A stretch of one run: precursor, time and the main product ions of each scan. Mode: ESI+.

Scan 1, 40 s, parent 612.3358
strong (>30%): 198.126 612.335
medium (5-30%): 181.100 198.160 415.216 539.091 551.132 552.143 595.176
weak (<5%): 91.056 100.109 197.177 198.183 198.194 457.022 552.110 595.151 595.428

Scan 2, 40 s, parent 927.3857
strong (>30%): 513.179 927.381
medium (5-30%): 453.158 867.358

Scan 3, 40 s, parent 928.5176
strong (>30%): 514.316
medium (5-30%): 415.210 513.179 514.183 868.364
weak (<5%): 100.114 928.518

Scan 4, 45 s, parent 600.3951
strong (>30%): 600.387
medium (5-30%): 119.086 415.213
weak (<5%): 100.113 133.086 135.077 186.159 281.136 371.228 415.253 438.208 453.159 501.283 538.131 540.149 540.173 583.366 583.430

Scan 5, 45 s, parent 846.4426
strong (>30%): 415.210
medium (5-30%): 119.086 281.139 432.237 846.439
weak (<5%): 135.081 295.118 397.201

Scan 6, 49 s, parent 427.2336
strong (>30%): 427.234
medium (5-30%): 59.064 373.315 409.331 410.327
weak (<5%): 88.119 100.111 101.110 133.092 135.118 159.084 283.174 328.197 391.309 391.328

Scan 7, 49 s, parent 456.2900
strong (>30%): 88.077 88.113 403.321 421.330 439.337
medium (5-30%): 59.063 100.111 119.087 156.137 279.229 305.240 313.119 321.251 327.194 375.323 385.311 397.202 439.225

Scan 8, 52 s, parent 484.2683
strong (>30%): 100.114 251.128
medium (5-30%): 83.087 88.077 88.114 133.065 385.198 403.356 413.340 431.353 449.362 467.369
weak (<5%): 55.057 119.086 389.344 397.201

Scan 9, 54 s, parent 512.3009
strong (>30%): 512.300
medium (5-30%): 100.113 327.200 413.197 495.385
weak (<5%): 83.087 98.098 119.085 133.065 133.088 177.112 279.122 283.175 351.127 415.206 477.369 494.328 495.222

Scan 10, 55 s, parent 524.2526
strong (>30%): 451.162
medium (5-30%): 331.130 377.090 387.194 395.099 433.155 507.225 524.260
weak (<5%): 165.031 275.066 313.121 321.028 339.034 394.090 450.151

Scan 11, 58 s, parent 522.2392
strong (>30%): 393.087 449.149
medium (5-30%): 337.024 505.217 522.241
weak (<5%): 105.073 260.992 265.107 385.163 437.196 466.175

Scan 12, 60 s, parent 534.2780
strong (>30%): 534.279
medium (5-30%): 100.112 393.086 435.173 449.149
weak (<5%): 83.087 98.986 101.114 119.084 212.110 267.171 268.177 433.196 499.376 517.211 517.240 517.391 532.574

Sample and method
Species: Homo sapiens
Run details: method: reversed-phase LC-MS, positive mode, QTOF; treatment: rest; material: plasma; clinical group: scleroderma, low risk of PAH
Study: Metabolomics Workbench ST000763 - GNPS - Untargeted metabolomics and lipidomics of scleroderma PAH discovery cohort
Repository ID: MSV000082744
